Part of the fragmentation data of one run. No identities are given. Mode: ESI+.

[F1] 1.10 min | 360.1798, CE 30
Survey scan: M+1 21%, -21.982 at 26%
53.9683 = 12%; 62.0615 = 16%; 88.0219 = 34%; 199.8566 = 13%; 211.1360 = 100%; 291.8249 = 11%; 302.7883 = 33%; 318.9260 = 16%

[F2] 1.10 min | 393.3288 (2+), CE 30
62.1406 = 12%; 71.8016 = 9%; 75.2349 = 8%; 76.5666 = 9%; 119.7452 = 8%; 228.6827 = 9%; 239.3015 = 9%; 302.7999 = 24%; 335.8051 = 9%; 393.3284 = 100%; 553.0994 = 9%; 624.9365 = 10%; 692.8858 = 10%; 701.4504 = 8%

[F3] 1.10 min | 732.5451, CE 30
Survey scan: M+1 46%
56.0850 = 26%; 89.0600 = 62%; 101.9167 = 34%; 133.0856 = 34%; 165.9829 = 36%; 178.1573 = 27%; 224.7891 = 30%; 302.7909 = 100%; 393.8733 = 34%; 398.0858 = 28%; 482.3940 = 30%; 487.8986 = 37%; 632.3586 = 32%; 665.2713 = 33%

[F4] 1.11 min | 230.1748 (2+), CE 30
62.0161 = 23%; 73.0383 = 19%; 94.3382 = 16%; 153.5502 = 16%; 176.1636 = 18%; 195.1375 = 42%; 212.6791 = 100%; 223.9101 = 20%; 230.1751 = 87%; 250.3564 = 17%; 302.7874 = 20%; 354.7041 = 19%; 366.8163 = 19%; 394.1653 = 20%

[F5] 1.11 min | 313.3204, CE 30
59.9188 = 27%; 62.0161 = 26%; 62.0195 = 39%; 142.1588 = 99%; 172.1691 = 90%; 179.8611 = 27%; 243.9039 = 24%; 251.0489 = 25%; 313.3201 = 100%

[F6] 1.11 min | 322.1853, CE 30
85.8801 = 57%; 89.0759 = 55%; 162.0373 = 59%; 171.1380 = 100%; 237.7670 = 62%; 288.2536 = 58%; 302.7846 = 67%; 302.8007 = 72%

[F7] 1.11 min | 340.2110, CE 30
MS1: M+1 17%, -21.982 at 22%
67.0474 = 76%; 129.0605 = 90%; 299.1090 = 98%; 302.7863 = 100%

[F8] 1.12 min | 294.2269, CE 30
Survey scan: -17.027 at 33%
58.0420 = 8%; 62.0624 = 9%; 157.0493 = 32%; 171.1376 = 100%; 211.1037 = 77%; 257.0392 = 8%

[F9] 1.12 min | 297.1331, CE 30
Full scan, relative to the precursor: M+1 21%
51.9816 = 14%; 61.9363 = 15%; 62.0099 = 15%; 107.0859 = 13%; 122.9003 = 12%; 133.0646 = 100%; 199.0461 = 14%; 213.0830 = 32%; 213.0953 = 51%

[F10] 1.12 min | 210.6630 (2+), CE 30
61.9892 = 32%; 63.2099 = 32%; 91.4198 = 27%; 105.6793 = 32%; 126.1466 = 31%; 128.0191 = 50%; 147.0503 = 37%; 149.0599 = 54%; 149.2966 = 30%; 151.0346 = 33%; 176.8837 = 29%; 214.4735 = 100%; 372.4351 = 30%; 379.2631 = 29%

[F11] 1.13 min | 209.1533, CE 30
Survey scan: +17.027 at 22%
53.0819 = 14%; 62.0187 = 16%; 83.0773 = 12%; 84.9601 = 35%; 103.8982 = 14%; 105.8769 = 14%; 149.0233 = 14%; 196.0903 = 13%; 209.1533 = 100%

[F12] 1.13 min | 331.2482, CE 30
103.1311 = 11%; 214.2433 = 30%; 240.9761 = 11%; 272.1998 = 16%; 302.7908 = 15%; 314.2214 = 59%; 331.2481 = 100%

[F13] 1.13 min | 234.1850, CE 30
154.8640 = 6%; 234.1850 = 100%

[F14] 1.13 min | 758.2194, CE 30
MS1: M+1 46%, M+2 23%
75.9581 = 27%; 96.0299 = 33%; 183.0279 = 38%; 208.0008 = 28%; 302.7726 = 31%; 302.7951 = 100%; 403.3305 = 31%; 404.9706 = 31%; 504.3932 = 32%; 630.4991 = 29%

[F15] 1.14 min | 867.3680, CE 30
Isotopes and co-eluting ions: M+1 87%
197.9909 = 19%; 210.2160 = 20%; 212.0002 = 100%; 212.0128 = 49%; 302.7896 = 38%; 418.3735 = 21%; 425.6827 = 22%; 442.4854 = 22%; 472.2480 = 22%; 510.3773 = 29%

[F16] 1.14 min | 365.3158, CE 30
71.0697 = 13%; 85.1106 = 16%; 95.1040 = 12%; 302.7849 = 19%; 365.3153 = 100%

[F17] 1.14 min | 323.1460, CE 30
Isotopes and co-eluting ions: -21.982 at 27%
51.8183 = 25%; 99.1100 = 30%; 108.8304 = 23%; 122.2541 = 27%; 159.7563 = 23%; 181.3022 = 28%; 192.5412 = 26%; 214.4622 = 100%; 251.1251 = 39%; 323.1459 = 89%

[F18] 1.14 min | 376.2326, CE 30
84.9205 = 17%; 113.0598 = 83%; 161.8761 = 22%; 185.0212 = 22%; 185.1054 = 19%; 211.8619 = 38%; 211.8768 = 100%; 302.7862 = 39%; 302.9461 = 19%

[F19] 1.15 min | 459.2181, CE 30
50.9703 = 8%; 73.9624 = 9%; 119.0856 = 100%; 135.0801 = 11%; 302.7870 = 40%; 425.7845 = 8%; 427.5119 = 8%; 429.1531 = 9%; 439.6736 = 11%

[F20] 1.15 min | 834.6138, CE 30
85.0704 = 28%; 89.0597 = 32%; 133.0857 = 35%; 167.1133 = 24%; 188.9512 = 26%; 286.7329 = 26%; 302.7843 = 100%; 333.0241 = 32%; 341.2980 = 25%; 450.3710 = 30%; 461.4963 = 29%; 544.6176 = 29%; 620.5500 = 29%; 702.1957 = 44%

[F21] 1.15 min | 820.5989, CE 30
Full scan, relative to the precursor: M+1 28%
62.0226 = 70%; 87.1037 = 57%; 89.0599 = 67%; 185.2190 = 58%; 186.8645 = 51%; 217.0126 = 55%; 302.7893 = 100%; 357.9833 = 60%; 565.5292 = 63%; 788.1021 = 64%

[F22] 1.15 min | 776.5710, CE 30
89.0601 = 100%; 133.0858 = 74%; 185.1488 = 67%; 214.8439 = 63%; 246.7199 = 65%; 302.7892 = 70%; 345.8714 = 75%; 381.7216 = 71%; 482.8270 = 71%; 588.7430 = 70%; 608.9512 = 82%; 611.6483 = 74%; 698.4851 = 67%; 773.6302 = 70%

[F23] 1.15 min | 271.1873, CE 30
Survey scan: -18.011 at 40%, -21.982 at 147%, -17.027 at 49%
62.0622 = 12%; 70.0246 = 9%; 72.0447 = 11%; 93.9965 = 10%; 145.8698 = 9%; 211.1375 = 85%; 211.1507 = 22%; 271.1877 = 100%

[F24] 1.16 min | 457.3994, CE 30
62.0087 = 34%; 62.0621 = 23%; 71.9498 = 23%; 112.9932 = 28%; 125.9729 = 29%; 213.1195 = 100%; 223.2126 = 25%; 293.9783 = 25%; 302.7952 = 40%; 331.6741 = 29%

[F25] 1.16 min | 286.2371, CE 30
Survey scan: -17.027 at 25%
69.9332 = 33%; 108.8991 = 39%; 121.0380 = 32%; 125.0494 = 37%; 213.1165 = 100%; 213.1321 = 40%

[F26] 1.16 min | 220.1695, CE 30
64.0560 = 10%; 135.0297 = 10%; 202.1228 = 15%; 220.1693 = 100%

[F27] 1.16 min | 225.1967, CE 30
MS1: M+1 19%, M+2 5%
85.8711 = 19%; 101.1155 = 24%; 115.9641 = 24%; 117.9799 = 61%; 132.9666 = 20%; 139.9878 = 35%; 140.9954 = 31%; 143.9590 = 39%; 161.9694 = 82%; 184.9857 = 46%; 210.8127 = 19%; 212.0594 = 18%; 212.2662 = 100%; 217.0857 = 18%

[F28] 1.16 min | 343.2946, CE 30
62.9004 = 8%; 108.1123 = 8%; 116.1214 = 8%; 159.0492 = 8%; 160.0023 = 8%; 180.8127 = 7%; 182.1768 = 8%; 214.8841 = 27%; 225.9704 = 8%; 239.2455 = 8%; 240.2316 = 100%; 302.7844 = 9%

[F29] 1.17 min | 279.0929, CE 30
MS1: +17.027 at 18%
155.8255 = 7%; 183.9878 = 6%; 253.9666 = 7%; 265.7216 = 7%; 279.0927 = 100%

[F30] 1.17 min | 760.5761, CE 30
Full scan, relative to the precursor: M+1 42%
61.9944 = 45%; 71.9091 = 42%; 76.9582 = 40%; 89.0600 = 96%; 106.0976 = 43%; 128.8519 = 46%; 210.7636 = 43%; 214.0847 = 88%; 214.0967 = 100%; 277.7610 = 43%; 302.7953 = 59%; 478.4318 = 47%; 481.4721 = 49%; 758.2152 = 71%

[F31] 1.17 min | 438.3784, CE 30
53.9741 = 48%; 84.0799 = 49%; 89.0600 = 99%; 133.0858 = 100%; 162.1054 = 53%; 202.1498 = 56%; 365.1347 = 60%

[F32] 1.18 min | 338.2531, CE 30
57.0706 = 10%; 92.0205 = 12%; 130.0383 = 9%; 159.7971 = 10%; 171.1376 = 100%; 215.0720 = 11%; 215.0824 = 24%; 269.0638 = 10%; 283.1816 = 10%

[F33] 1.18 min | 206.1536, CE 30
62.0101 = 7%; 183.0375 = 9%; 188.1072 = 9%; 206.1537 = 100%

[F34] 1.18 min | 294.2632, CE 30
94.9157 = 18%; 137.0229 = 15%; 157.0491 = 41%; 170.8828 = 18%; 171.1376 = 100%; 213.8701 = 35%; 213.8826 = 44%; 214.7556 = 14%; 267.9507 = 16%; 276.2338 = 16%

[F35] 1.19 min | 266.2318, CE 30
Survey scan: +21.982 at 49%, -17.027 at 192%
59.0498 = 37%; 100.1123 = 11%; 107.0762 = 10%; 153.1007 = 12%; 213.9861 = 10%; 213.9967 = 47%; 225.1957 = 100%; 229.8826 = 10%

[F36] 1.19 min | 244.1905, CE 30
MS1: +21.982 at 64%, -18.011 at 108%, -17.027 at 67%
64.9738 = 27%; 141.9391 = 30%; 153.9382 = 35%; 165.1349 = 31%; 212.8112 = 87%; 212.8236 = 100%; 239.9383 = 30%

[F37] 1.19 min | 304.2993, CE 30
89.8670 = 9%; 91.0545 = 12%; 113.0598 = 19%; 212.2372 = 14%; 224.9416 = 8%; 242.9864 = 8%; 273.7852 = 8%; 286.2165 = 17%; 296.1737 = 9%; 302.7979 = 10%; 304.2987 = 100%

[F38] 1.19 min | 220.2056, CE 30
129.9837 = 9%; 202.1223 = 10%; 214.8757 = 17%; 214.8879 = 21%; 220.2057 = 100%

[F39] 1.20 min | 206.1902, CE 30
62.0227 = 10%; 139.9872 = 7%; 188.1070 = 8%; 189.0474 = 8%; 206.1900 = 100%

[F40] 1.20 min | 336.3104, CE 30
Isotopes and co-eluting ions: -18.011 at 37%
67.0270 = 65%; 87.9060 = 61%; 97.0503 = 58%; 97.1046 = 61%; 102.9233 = 69%; 138.0680 = 64%; 151.0961 = 100%; 233.0644 = 82%; 239.1404 = 62%; 278.2420 = 79%; 302.7937 = 96%; 328.0464 = 85%

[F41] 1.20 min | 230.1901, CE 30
55.9069 = 5%; 79.9992 = 5%; 163.0506 = 6%; 166.9836 = 5%; 195.1378 = 8%; 214.9253 = 20%; 230.1895 = 100%

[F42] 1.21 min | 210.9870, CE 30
123.0800 = 30%; 128.0191 = 100%; 134.1214 = 26%; 147.0501 = 45%; 149.0596 = 62%; 151.0753 = 39%; 153.0898 = 30%; 165.1258 = 26%

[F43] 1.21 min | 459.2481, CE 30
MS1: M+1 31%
80.9446 = 17%; 119.0854 = 100%; 135.0801 = 19%; 152.1505 = 14%; 262.8985 = 17%; 298.8131 = 15%; 302.7784 = 17%; 302.7966 = 48%; 390.1891 = 16%; 450.8357 = 15%

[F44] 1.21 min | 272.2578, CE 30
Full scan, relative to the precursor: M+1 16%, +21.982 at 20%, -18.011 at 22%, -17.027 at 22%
186.9345 = 18%; 198.2212 = 64%; 272.2578 = 100%

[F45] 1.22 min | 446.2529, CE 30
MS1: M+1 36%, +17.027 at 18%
119.0856 = 100%; 135.0801 = 37%; 159.0797 = 12%; 190.7740 = 11%; 210.7819 = 95%; 210.7946 = 35%; 219.9771 = 12%; 264.0192 = 13%; 264.3059 = 11%; 302.7829 = 18%; 302.7998 = 26%; 374.9915 = 12%; 407.9112 = 13%; 429.7436 = 13%

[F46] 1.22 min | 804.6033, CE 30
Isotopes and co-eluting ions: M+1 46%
89.0602 = 54%; 89.1259 = 36%; 89.9478 = 41%; 133.0857 = 35%; 214.8133 = 67%; 214.8250 = 100%; 302.7963 = 49%; 308.2075 = 40%; 383.3596 = 44%; 460.7865 = 40%; 552.0536 = 33%; 728.8333 = 37%

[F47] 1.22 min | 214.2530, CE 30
61.9873 = 12%; 74.9098 = 11%; 112.0125 = 11%; 118.0788 = 13%; 126.0065 = 14%; 154.8300 = 12%; 191.0236 = 59%; 198.8055 = 12%; 214.2524 = 100%

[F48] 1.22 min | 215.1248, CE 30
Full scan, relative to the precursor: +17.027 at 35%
66.9537 = 12%; 68.8972 = 12%; 148.9827 = 12%; 215.1254 = 100%

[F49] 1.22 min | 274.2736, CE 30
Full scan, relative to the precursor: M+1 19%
72.9712 = 2%; 95.0702 = 2%; 106.0861 = 2%; 256.2627 = 2%; 274.2734 = 100%

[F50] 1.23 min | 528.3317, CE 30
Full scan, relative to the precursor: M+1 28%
67.0948 = 29%; 114.1278 = 100%; 142.9483 = 25%; 251.1027 = 24%; 302.7901 = 47%; 315.3147 = 26%; 355.3921 = 27%

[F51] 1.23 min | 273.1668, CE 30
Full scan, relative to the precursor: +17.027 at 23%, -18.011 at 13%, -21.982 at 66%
52.9888 = 8%; 230.8817 = 10%; 243.0313 = 10%; 273.1667 = 100%

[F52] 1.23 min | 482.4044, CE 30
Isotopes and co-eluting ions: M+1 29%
72.8970 = 24%; 89.0600 = 75%; 133.0857 = 100%; 150.1649 = 18%; 151.9025 = 20%; 176.0642 = 23%; 213.1953 = 22%; 232.9790 = 22%; 302.7907 = 100%; 382.1728 = 29%

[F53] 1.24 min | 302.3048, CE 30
168.0251 = 16%; 221.1821 = 20%; 234.0918 = 15%; 252.8201 = 15%; 279.1359 = 20%; 284.2374 = 17%; 302.3032 = 100%

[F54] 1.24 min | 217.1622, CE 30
61.9837 = 29%; 77.0061 = 26%; 86.9315 = 21%; 91.0216 = 28%; 198.1199 = 22%; 212.9447 = 25%; 215.1493 = 92%; 217.1616 = 100%

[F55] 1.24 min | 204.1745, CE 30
70.0873 = 8%; 80.0535 = 10%; 95.9244 = 8%; 175.0870 = 8%; 181.0393 = 28%; 204.1744 = 100%

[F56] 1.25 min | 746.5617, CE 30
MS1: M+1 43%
75.9255 = 23%; 89.0599 = 86%; 102.1254 = 22%; 133.0856 = 86%; 205.9008 = 27%; 213.9003 = 100%; 237.9461 = 23%; 265.1788 = 26%; 302.7961 = 32%; 483.9843 = 25%; 621.8861 = 22%; 647.8121 = 26%

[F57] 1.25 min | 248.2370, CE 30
59.9540 = 8%; 62.0729 = 12%; 210.8982 = 100%; 222.1603 = 9%; 248.2366 = 71%

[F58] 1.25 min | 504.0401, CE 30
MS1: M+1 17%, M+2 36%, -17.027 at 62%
59.8995 = 55%; 62.0754 = 76%; 75.9901 = 50%; 108.0050 = 51%; 271.0593 = 58%; 355.8969 = 53%; 407.0514 = 59%; 442.7284 = 64%; 487.0135 = 100%

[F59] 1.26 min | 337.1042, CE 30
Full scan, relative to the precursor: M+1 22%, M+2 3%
50.0647 = 18%; 60.9594 = 17%; 189.1424 = 20%; 202.0520 = 18%; 204.8072 = 18%; 231.1714 = 19%; 302.7811 = 42%; 302.7999 = 39%; 333.2052 = 21%; 337.1038 = 100%

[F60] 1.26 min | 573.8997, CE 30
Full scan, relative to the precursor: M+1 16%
76.0936 = 31%; 88.9321 = 24%; 89.0944 = 25%; 265.0633 = 24%; 289.9640 = 27%; 302.7890 = 100%; 318.3541 = 26%; 329.3214 = 27%; 392.7715 = 28%; 476.5614 = 31%

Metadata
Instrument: Thermo Q Exactive HF-X Orbitrap
Method: data-dependent MS2, positive mode
Run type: pooled QC
Sample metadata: material: Hep3B Cells; chromatography: Reversed phase; Thermo Accucore C30 (150 x 2.1mm,2.6um)
Data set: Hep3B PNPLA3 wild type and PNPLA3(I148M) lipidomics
